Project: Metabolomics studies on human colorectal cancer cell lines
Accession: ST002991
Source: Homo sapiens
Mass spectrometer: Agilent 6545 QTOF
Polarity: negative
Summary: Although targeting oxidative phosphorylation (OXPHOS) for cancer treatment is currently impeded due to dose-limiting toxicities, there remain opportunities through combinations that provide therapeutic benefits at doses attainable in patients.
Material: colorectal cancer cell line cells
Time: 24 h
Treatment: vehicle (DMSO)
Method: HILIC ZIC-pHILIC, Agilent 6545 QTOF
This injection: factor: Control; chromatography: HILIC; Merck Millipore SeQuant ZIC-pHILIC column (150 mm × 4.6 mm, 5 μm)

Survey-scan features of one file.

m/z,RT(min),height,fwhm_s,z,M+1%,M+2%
189.047,27.59,2.6e3,7,-,-,-
412.113,27.61,2.8e3,5,-,-,-
303.542,27.61,2.5e3,20,-,-,-
196.920,27.61,1.9e3,14,-,-,-
565.851,27.62,2.2e3,9,-,-,-
198.970,27.64,6.3e3,33,-,-,-
396.887,27.64,2.3e3,16,-,-,-
395.867,27.64,1.9e3,30,-,-,-
234.922,27.65,2.7e3,26,-,-,-
544.869,27.67,2.7e3,11,-,-,-
272.902,27.67,2.7e3,12,-,-,-
489.090,27.70,2.3e3,33,1,43,-
414.876,27.71,3.0e3,56,-,-,-
410.898,27.71,2.8e3,16,-,-,-
242.103,27.71,2.4e3,66,-,-,-
412.090,27.72,6.6e3,78,-,-,-
238.146,27.72,4.0e3,61,-,-,-
409.922,27.72,3.0e3,9,-,-,-
426.077,27.73,3.9e3,22,-,-,-
336.919,27.73,3.8e3,16,-,-,-
426.100,27.74,2.2e3,18,-,-,-
396.864,27.75,4.5e3,62,-,-,-
389.913,27.75,2.1e3,5,-,-,-
294.897,27.75,2.1e3,47,-,-,-
325.045,27.75,1.9e3,48,-,-,-
189.032,27.77,4.1e3,108,-,-,-
147.029,27.77,2.4e3,30,-,-,-
242.978,27.77,2.1e3,18,-,-,-
466.892,27.79,5.3e3,4,-,-,-
258.940,27.79,4.1e3,16,-,-,-
326.035,27.79,3.2e3,11,-,-,-
334.544,27.79,3.1e3,57,-,-,-
373.082,27.79,3.0e3,18,-,-,-
235.006,27.79,2.0e3,43,-,-,-
418.075,27.80,5.0e3,224,-,-,-
474.842,27.80,3.2e3,55,-,-,-
303.543,27.81,2.5e3,30,-,-,-
335.042,27.82,2.9e3,4,-,-,-
362.056,27.83,2.0e3,22,-,-,-
342.023,27.83,1.8e3,25,-,-,-
437.088,27.84,2.4e3,52,-,-,-
306.076,27.85,4.0e3,78,-,-,-
396.886,27.85,2.2e3,5,-,-,-
234.925,27.87,4.2e3,7,-,-,-
416.085,27.87,1.9e3,22,-,-,-
417.095,27.88,8.4e3,6,-,-,-
253.017,27.88,4.0e3,16,-,-,-
233.942,27.88,2.5e3,14,-,-,-
336.919,27.89,4.4e3,17,-,-,-
174.971,27.89,4.3e3,8,-,-,-
413.098,27.89,3.6e3,72,-,-,-
233.039,27.89,2.9e3,77,-,-,-
286.911,27.89,2.6e3,53,-,-,-
188.092,27.90,4.2e3,46,-,-,-
306.097,27.91,2.0e3,5,-,-,-
412.113,27.92,3.3e3,18,-,-,-
294.894,27.92,2.6e3,7,-,-,-
286.913,27.92,2.5e3,7,-,-,-
366.926,27.92,2.2e3,52,-,-,-
240.142,27.93,2.9e3,100,-,-,-
418.098,27.93,2.1e3,3,-,-,-
396.886,27.94,2.1e3,28,-,-,-
325.539,27.96,2.4e3,57,-,-,-
238.127,27.97,7.8e3,83,-,-,-
489.065,27.97,4.4e3,63,1,49,-
96.990,27.97,4.0e3,6,-,-,-
195.922,27.98,2.0e3,48,-,-,-
311.904,27.98,1.9e3,7,-,-,-
325.540,28.00,2.2e3,16,-,-,-
294.907,28.01,2.1e3,10,-,-,-
238.145,28.02,3.9e3,37,-,-,-
196.921,28.03,2.1e3,28,-,-,-
469.942,28.05,2.1e3,91,-,-,-
326.050,28.05,1.9e3,17,-,-,-
311.921,28.07,1.8e3,5,-,-,-
234.922,28.08,6.3e3,12,-,-,-
391.092,28.08,1.9e3,23,-,-,-
426.077,28.09,2.4e3,12,-,-,-
128.035,28.09,1.8e3,25,-,-,-
344.062,28.11,1.9e3,9,-,-,-
335.037,28.12,1.8e3,4,-,-,-
312.903,28.14,2.2e3,8,-,-,-
418.099,28.15,2.2e3,6,-,-,-
156.959,28.16,5.1e3,20,-,-,-
294.909,28.20,2.2e3,7,-,-,-
189.047,28.20,1.8e3,7,-,-,-
288.948,28.21,4.9e3,87,-,-,-
436.109,28.23,2.1e3,10,-,-,-
435.105,28.26,6.5e3,6,-,-,-
234.940,28.26,4.3e3,7,-,-,-
370.889,28.26,2.4e3,12,-,-,-
326.032,28.29,3.5e3,24,-,-,-
138.938,28.30,2.6e3,31,-,-,-
197.974,28.32,1.9e3,13,-,-,-
102.056,28.38,1.9e3,46,-,-,-
96.990,28.39,4.3e3,9,-,-,-
166.054,28.41,4.4e3,200,-,-,-
294.893,28.41,4.4e3,6,-,-,-
169.098,28.46,2.2e3,49,-,-,-
155.962,28.51,6.8e3,49,-,-,-
435.106,28.51,5.0e3,12,-,-,-
166.070,28.54,2.2e3,103,-,-,-
240.157,28.55,2.7e3,6,-,-,-
352.879,28.55,2.3e3,15,-,-,-
120.053,28.58,4.5e3,19,-,-,-
312.900,28.64,2.7e3,46,-,-,-
312.921,28.64,1.8e3,6,-,-,-
313.929,28.65,3.8e3,26,-,-,-
274.901,28.67,2.0e3,16,-,-,-
262.144,28.69,2.8e3,9,-,-,-
61.999,28.69,2.3e3,7,-,-,-
313.951,28.69,2.1e3,34,-,-,-
391.906,28.69,1.9e3,19,-,-,-
267.179,28.70,8.4e3,5,-,-,-
93.035,28.70,8.0e3,3,-,-,-
116.942,28.70,7.3e3,4,-,-,-
441.126,28.70,7.0e3,4,1,27,-
411.111,28.70,6.3e3,12,-,-,-
61.989,28.70,4.5e3,6,-,-,-
99.926,28.70,4.1e3,9,-,-,-
139.999,28.70,3.0e3,3,-,-,-
208.951,28.70,3.0e3,3,-,-,-
192.927,28.70,2.8e3,3,-,-,-
117.929,28.70,2.1e3,3,-,-,-
361.998,28.71,8.3e3,5,-,-,-
273.882,28.71,8.3e3,5,-,-,-
188.981,28.71,8.2e3,5,-,-,-
288.994,28.71,8.1e3,4,-,-,-
192.911,28.71,8.1e3,3,-,-,-
467.139,28.71,8.0e3,6,1,43,-
223.188,28.71,7.3e3,5,-,-,-
131.006,28.71,6.8e3,4,-,-,-
286.911,28.71,6.6e3,5,-,-,-
176.912,28.71,6.1e3,4,-,-,-
293.195,28.71,5.6e3,11,-,-,-
181.005,28.71,5.5e3,5,-,-,-
350.881,28.71,5.3e3,5,-,-,-
244.984,28.71,5.2e3,5,-,-,-
344.041,28.71,4.7e3,9,-,-,-
188.997,28.71,4.6e3,5,-,-,-
93.047,28.71,4.5e3,3,-,-,-
92.996,28.71,4.5e3,5,-,-,-
294.981,28.71,4.4e3,5,-,-,-
268.162,28.71,4.2e3,4,-,-,-
199.005,28.71,4.2e3,6,-,-,-
240.178,28.71,4.1e3,7,-,-,-
273.902,28.71,3.9e3,7,-,-,-
288.908,28.71,3.9e3,4,-,-,-
210.930,28.71,3.8e3,4,-,-,-
138.985,28.71,3.7e3,3,-,-,-
200.985,28.71,3.7e3,3,-,-,-
156.996,28.71,3.5e3,6,-,-,-
414.124,28.71,3.4e3,3,-,-,-
286.931,28.71,3.4e3,4,-,-,-
144.992,28.71,2.3e3,2,-,-,-
488.959,28.71,2.2e3,3,-,-,-
93.008,28.71,2.2e3,2,-,-,-
225.149,28.71,2.1e3,3,-,-,-
344.977,28.72,6.7e3,5,-,-,-
388.968,28.72,6.4e3,5,-,-,-
466.867,28.72,6.3e3,5,-,-,-
281.002,28.72,5.3e3,7,-,-,-
388.911,28.72,4.8e3,5,-,-,-
436.108,28.72,4.6e3,8,-,-,-
408.923,28.72,4.5e3,4,-,-,-
172.007,28.72,4.0e3,5,-,-,-
376.857,28.72,3.8e3,5,-,-,-
810.841,28.72,3.6e3,5,-,-,-
438.964,28.72,3.3e3,7,-,-,-
345.000,28.72,3.0e3,6,-,-,-
718.809,28.73,7.8e3,4,1,48,36
339.896,28.73,6.8e3,3,1,36,-
606.853,28.73,6.7e3,4,1,42,-
78.968,28.73,6.5e3,6,-,-,-
318.907,28.73,5.9e3,3,-,-,-
551.821,28.73,5.8e3,4,-,-,-
478.838,28.73,5.3e3,5,-,-,-
432.884,28.73,5.0e3,4,-,-,-
491.799,28.73,4.8e3,4,-,-,-
587.852,28.73,4.7e3,5,-,-,-
630.801,28.73,4.5e3,3,-,-,-
259.939,28.73,4.5e3,7,-,-,-
569.837,28.73,4.4e3,4,-,-,-
214.931,28.73,4.2e3,5,-,-,-
612.787,28.73,3.6e3,3,-,-,-
339.921,28.73,3.5e3,6,-,-,-
516.797,28.73,3.4e3,4,-,-,-
276.931,28.73,3.0e3,6,-,-,-
856.755,28.74,8.3e3,4,1,72,46
655.796,28.74,8.3e3,4,-,-,-
882.751,28.74,7.9e3,4,1,66,57
77.970,28.74,7.8e3,7,-,-,-
681.792,28.74,7.7e3,4,-,-,-
614.837,28.74,7.4e3,4,1,47,41
257.942,28.74,6.8e3,5,-,-,-
379.907,28.74,6.7e3,5,-,-,-
744.801,28.74,6.6e3,4,1,50,37
881.752,28.74,6.4e3,3,-,-,-
770.793,28.74,6.3e3,4,1,63,42
543.848,28.74,6.3e3,4,-,-,-
